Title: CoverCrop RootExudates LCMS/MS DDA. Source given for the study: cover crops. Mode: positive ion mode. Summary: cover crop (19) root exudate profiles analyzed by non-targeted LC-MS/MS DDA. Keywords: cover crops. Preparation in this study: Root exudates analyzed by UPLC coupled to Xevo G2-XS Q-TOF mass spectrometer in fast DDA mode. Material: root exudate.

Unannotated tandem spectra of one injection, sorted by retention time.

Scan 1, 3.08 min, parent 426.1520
84.0798	93
84.0868	107
91.0495	193
91.0565	85
104.1081	108
109.0332	258
110.0624	482
114.0555	999
115.0671	110
125.0409	78
127.0382	78
128.0683	110
128.0767	82
143.0412	82
143.1122	65
144.1016	93
145.0511	98
150.0757	83
150.0845	248
150.0928	72
174.0754	363
174.0829	120
184.0761	61
204.1027	102
222.0816	72
230.0789	65
237.1105	124
244.1160	101
246.1106	75
254.1014	68
264.1194	75
295.0962	82
300.1128	293
336.1772	82
337.1820	101
343.1656	142

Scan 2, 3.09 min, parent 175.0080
70.0644	60
71.0685	52
76.0318	115
89.0398	186
91.0566	509
94.0625	69
94.0691	378
101.0343	43
101.0426	120
101.0495	92
103.0571	141
104.0486	106
105.0590	160
117.0375	60
117.0602	70
118.0662	100
119.0515	76
127.0542	41
129.0469	128
131.0712	41
131.0764	73
132.0724	111
133.0514	319
133.0582	127
160.0172	44
160.0623	999
161.0757	41
161.1197	52

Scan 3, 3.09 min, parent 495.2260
110.0755	106
112.0893	101
114.0557	71
116.0704	65
118.0827	76
127.0856	67
156.0764	187
159.1166	64
185.0762	69
221.1029	64
223.1137	76
229.0987	81
251.1467	71
267.0949	665
267.1075	999
268.1138	103
268.1325	72
269.1575	64
325.1176	79
338.1271	71
349.2047	85
349.2167	123
391.1035	84
396.1430	405
407.1659	71
408.1411	64
435.1805	67
435.2022	137
450.2068	71
450.2228	166
451.1194	69
477.1999	103
477.2369	242
477.2789	101
478.2252	86
478.2476	71

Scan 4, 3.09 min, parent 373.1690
81.0775	140
86.0668	189
87.0611	98
115.1100	189
124.1066	98
128.0781	105
129.1010	925
130.0458	702
130.0537	806
130.0870	127
130.1068	114
131.0522	118
134.0617	145
143.1201	282
144.1080	125
147.1163	195
148.0761	132
168.1366	267
169.1411	107
175.1202	95
194.0775	98
197.1781	195
208.0577	431
208.0650	200
212.0955	157
212.1207	245
212.1333	999
212.1612	134
229.1534	157
238.0704	200
240.0963	105
243.0900	109
256.0789	132
260.2018	145
307.1737	143
356.1743	138

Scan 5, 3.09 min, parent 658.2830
207.0648	46
496.2452	999
497.2508	303

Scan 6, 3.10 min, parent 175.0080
89.0400	84
91.0567	353
94.0655	480
103.0474	45
104.0491	51
105.0560	109
117.0355	64
117.0657	58
129.0665	51
130.0614	123
132.0524	43
132.0659	101
132.0720	98
133.0525	458
133.0925	56
141.0387	61
141.0446	80
159.0540	225
160.0616	999
160.0684	456
161.0574	71
161.0662	155

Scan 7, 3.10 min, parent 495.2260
87.1068	75
104.1067	88
118.0546	115
136.0623	102
144.1013	94
154.0943	69
159.0732	83
167.0854	131
169.0523	104
212.1712	65
223.1151	100
231.1039	106
233.1030	69
235.1097	77
265.0972	113
267.0941	261
267.1063	999
267.1165	254
268.1014	179
319.1082	100
325.1256	81
334.1842	142
343.1996	144
371.1234	71
396.1394	133
405.0789	138
424.1885	69
434.2873	131
443.1962	75
449.2449	96
450.2336	221
464.6951	81
477.2346	347
477.2527	205
478.2296	168
479.2507	79

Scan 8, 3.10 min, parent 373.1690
55.0622	74
86.0964	129
93.0332	67
100.1141	244
108.0796	68
114.0940	134
129.1060	719
130.0503	999
130.0621	175
143.0510	74
150.0579	71
162.0549	91
166.1230	65
168.1330	193
168.1410	171
171.1157	109
194.0789	200
194.0909	196
198.1380	64
208.0586	235
212.1303	894
213.1301	132
226.0766	65
226.1328	67
226.1494	73
230.2023	65
238.0703	88
239.0807	75
256.0858	80
260.2058	80
268.1339	64
277.1223	83
302.0984	90
316.2153	117
327.1931	115
355.1777	80

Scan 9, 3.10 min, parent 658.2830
229.1584	56
496.2462	999
497.2379	93
497.2632	76

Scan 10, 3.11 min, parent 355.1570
81.0339	135
82.0680	52
84.0431	76
86.0601	64
86.0992	55
88.0804	77
97.0276	92
98.0638	55
112.0891	53
124.0415	55
130.0506	999
131.0530	86
136.0642	76
142.0495	52
148.0734	102
153.0892	61
162.0552	195
166.1226	50
168.1391	667
169.0951	60
175.0786	101
192.0619	69
193.0698	76
193.0981	60
194.0607	80
194.0773	104
194.0877	53
196.1402	92
208.0620	306
212.1225	208
212.1407	502
238.0664	54
289.1516	50
292.1893	87
311.0997	58
352.1843	51

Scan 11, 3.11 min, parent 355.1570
81.0350	51
84.0456	60
86.0586	57
86.0636	121
91.0549	62
95.0693	52
102.0536	59
111.0436	43
114.0582	103
130.0508	999
134.0605	61
148.0748	65
162.0595	110
163.0637	43
164.0711	65
167.1187	42
168.1371	254
168.1499	75
194.0795	171
194.0883	58
208.0622	238
212.0953	60
212.1295	473
213.1352	85
238.0752	61

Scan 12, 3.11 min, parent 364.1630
70.0589	142
70.0645	505
70.0701	386
81.0354	178
93.0737	281
96.0450	112
99.0452	128
103.0538	165
116.0760	108
120.0807	746
120.0896	136
128.0790	105
130.0590	133
146.0591	162
156.0794	123
162.0929	118
169.1392	125
174.0573	133
192.1019	107
193.0464	118
199.1144	188
200.0726	105
203.0901	157
215.0862	99
217.1099	199
217.1197	999
217.1329	334
219.1276	157
232.1315	133
234.1129	140
258.0940	186
273.2854	107
282.0907	152
303.0805	97
319.1669	141
347.1586	209

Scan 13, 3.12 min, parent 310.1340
147.0441	51
175.0391	257
207.0652	197
251.0916	999
252.0959	104

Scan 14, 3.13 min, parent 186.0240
60.0535	90
69.0684	55
71.0587	52
76.0313	73
77.0386	115
84.0804	111
102.0318	467
102.0411	80
102.0484	85
103.0344	78
103.0395	103
103.0469	105
103.0543	269
104.0256	999
104.0549	80
105.0345	86
105.0750	149
115.0560	201
116.0633	61
117.0389	55
129.0567	189
130.0266	661
130.0353	586
130.0591	317
130.0684	384
131.0285	73
131.0463	157
131.0600	107
132.0434	54
134.0663	69
143.0772	86
146.0400	76
151.0793	96
158.0711	90
159.0964	122
160.0396	543

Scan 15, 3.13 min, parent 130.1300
72.0886	134
74.0987	111
77.0396	730
77.0459	188
81.9322	100
89.0410	100
91.0576	256
102.0445	100
103.0468	195
103.0564	999
104.0549	100
128.0626	111

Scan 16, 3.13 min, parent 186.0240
76.0351	89
77.0367	137
77.0432	83
80.0542	89
86.0957	155
89.0390	83
90.0456	107
91.0612	109
102.0348	281
103.0381	203
103.0523	126
104.0263	999
104.0486	144
105.0081	89
105.0331	301
105.0461	131
116.0519	92
128.0491	81
128.0584	155
129.0662	105
130.0302	896
130.0634	417
130.0702	104
131.0519	105
133.0158	127
133.0293	100
133.0390	142
142.0664	76
143.0753	122
144.0443	290
144.0561	176
144.0686	102
158.0569	105
158.0668	76
160.0423	92
171.1048	120

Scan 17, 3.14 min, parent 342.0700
70.0597	93
101.0202	134
104.1113	263
106.0676	108
110.0187	117
114.0564	189
114.0618	105
117.1049	134
145.0712	93
155.1245	157
158.1137	111
162.1284	150
168.1416	124
169.0516	132
171.0884	121
183.1136	117
185.0731	101
191.0678	324
191.0785	103
196.1326	152
207.0950	93
210.0832	93
223.0589	111
225.0478	93
226.1338	137
234.1050	135
251.0528	106
252.1366	95
276.0852	132
278.0938	999
278.1078	393
279.1052	255
282.0473	142
297.1282	178
298.1153	106
316.1096	333

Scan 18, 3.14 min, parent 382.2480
70.0663	271
83.0870	172
86.0994	94
91.0529	126
100.1092	963
100.1158	862
101.1226	68
109.0295	79
110.0721	999
110.0821	135
127.0406	74
130.0863	117
130.0917	92
130.0981	111
155.0769	88
156.0831	107
166.0632	507
173.1283	214
178.1333	182
190.1299	68
223.1548	233
223.1660	103
234.0744	74
234.1212	98
234.1322	97
248.0489	145
251.1523	815
251.1689	153
252.1637	70
263.0767	77
266.1879	71
269.1632	478
308.0834	99
320.1483	72
340.0941	86
350.0791	128

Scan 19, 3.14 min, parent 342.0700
70.0667	183
84.0510	423
84.0808	109
86.0960	123
110.0269	164
114.0969	95
115.0495	95
116.0705	244
135.0939	104
140.1052	97
165.0240	107
165.1147	104
171.0690	93
171.0821	90
174.0904	123
179.0407	100
190.0515	93
191.0672	163
192.1018	121
195.0934	107
202.9847	107
203.1219	116
205.1413	166
212.1342	123
214.1484	123
226.1419	100
228.0928	100
229.1558	161
234.1105	154
245.0744	123
278.1025	999
279.1203	123
283.0737	97
293.0608	126
335.3582	119
340.1431	95

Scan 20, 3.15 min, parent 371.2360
114.0924	999
115.0932	46
206.1194	97
210.1868	205
224.1288	67
227.1753	423
228.1795	79
244.2057	51

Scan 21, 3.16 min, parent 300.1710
69.0373	55
86.0935	69
89.0588	999
98.0661	106
103.0497	57
103.0576	56
110.0588	54
112.1188	58
114.0585	638
127.0813	58
128.0742	84
130.0587	81
131.0503	61
133.0825	101
133.0892	194
134.0219	84
136.1208	55
142.0950	51
145.0438	60
150.1386	52
155.9999	85
168.0591	67
168.0761	71
168.1062	64
174.0988	61
179.0712	88
194.1171	62
198.1388	60
215.0792	54
218.0528	72
218.0981	67
223.0512	52
254.1089	54
255.0835	87
259.0929	52
300.1739	52

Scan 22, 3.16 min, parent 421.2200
84.0854	170
86.0940	447
86.0982	999
97.9644	178
110.0380	206
115.0414	174
118.0576	198
120.0811	226
130.0527	178
133.0705	190
175.1184	262
185.1235	174
189.1307	170
198.1148	339
211.0527	286
212.1134	194
221.1275	254
221.1426	206
226.1270	234
235.1286	702
238.1722	234
245.0569	343
254.0286	210
278.1713	585
282.1714	214
282.9914	198
298.0297	178
313.1898	578
327.2018	178
333.1506	178
350.1688	214
356.2518	279
363.1244	403
403.2254	319
404.2183	380
408.2184	242

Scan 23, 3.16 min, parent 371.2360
114.0918	999
131.1201	67
192.1762	43
206.1172	53
210.1507	133
210.1868	277
227.1764	589
244.1995	42

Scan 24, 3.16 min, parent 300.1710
68.0474	87
77.0409	106
89.0589	749
90.0637	103
96.0464	217
97.0307	138
99.0444	125
110.0612	347
110.0663	92
112.1123	238
112.1192	135
114.0558	999
115.0338	149
119.0849	108
125.1024	152
127.0513	125
129.0995	103
133.0862	379
137.0665	171
138.0931	119
145.0522	181
146.0726	318
156.0508	130
167.0466	89
171.1189	125
181.0747	168
196.0950	111
198.0632	181
209.0437	103
209.1551	89
227.1711	97
240.0321	162
241.0914	95
249.1872	100
270.0575	208
272.0818	115

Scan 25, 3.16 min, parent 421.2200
70.0639	506
85.0341	333
86.0962	751
97.0294	301
116.0773	448
120.0870	365
129.0987	459
132.0590	314
158.1097	282
177.0605	269
185.0754	282
185.1341	340
201.0808	538
208.0644	269
220.0871	269
221.1275	653
233.0954	250
235.1120	320
235.1320	397
236.1301	275
247.1740	269
278.1661	256
278.1843	999
295.1924	250
303.1221	314
313.1910	429
313.2025	288
313.6912	435
314.1925	423
327.1738	295
340.0000	403
356.2419	282
362.1225	480
363.1257	711
374.1100	314
403.1482	346

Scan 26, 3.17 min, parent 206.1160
85.0691	76
89.0394	95
90.0452	48
91.0564	734
103.0640	45
106.0637	64
107.0509	62
118.0376	105
118.0454	126
118.0606	42
119.0538	378
120.0872	54
121.0297	185
121.0823	63
121.0915	401
122.0963	999
123.0002	69
123.0965	48
123.1060	45
129.0343	47
132.0196	129
133.0306	125
135.0461	67
135.0942	41
145.0945	51
147.0453	173
148.1139	678
149.0247	293
149.1223	68
159.1081	68
163.0376	41
173.1249	49
174.0292	91
177.0190	89

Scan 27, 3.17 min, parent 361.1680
81.0326	73
81.0382	110
84.0449	65
84.0504	44
86.0610	58
97.0291	68
100.1123	156
130.0505	982
131.0525	62
134.0541	50
136.0775	111
162.0544	107
164.0693	230
164.0794	119
165.0796	42
168.1411	219
180.0683	157
182.0818	99
198.0746	77
202.1327	51
208.0612	859
212.1282	999
213.1298	85
226.0757	43
261.1640	73
279.1703	42
325.1154	45

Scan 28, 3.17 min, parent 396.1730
70.0672	45
84.0830	170
91.0553	67
129.0767	43
130.0868	108
144.1018	999
145.1045	52
150.0925	46
213.1305	85
234.1185	44
257.1281	44
343.1644	66

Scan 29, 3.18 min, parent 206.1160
89.0364	144
89.0444	61
90.0461	55
91.0543	999
94.0715	53
101.0372	130
104.0292	100
107.0512	111
107.0725	143
115.0538	93
117.0326	198
118.0394	298
118.0474	116
119.0526	405
120.0822	165
121.0898	252
121.0976	56
122.0369	56
122.0915	297
122.1004	547
132.0216	204
134.0362	57
135.0415	104
135.0499	64
135.1043	141
146.0376	123
147.0471	339
148.1137	720
149.0266	441
164.0494	64
173.1297	59
174.0386	82
177.0171	114
188.1440	84
192.0435	193
206.1161	90

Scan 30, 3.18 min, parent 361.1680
81.0351	172
84.0458	58
86.0595	83
97.0311	75
100.1122	130
101.1202	46
114.0542	68
130.0512	993
131.0624	55
136.0749	70
162.0533	92
164.0716	295
168.1411	393
180.0680	65
182.0791	55
182.0879	63
208.0616	732
209.0621	57
209.0745	69
212.1277	999
213.1335	98
226.0726	67
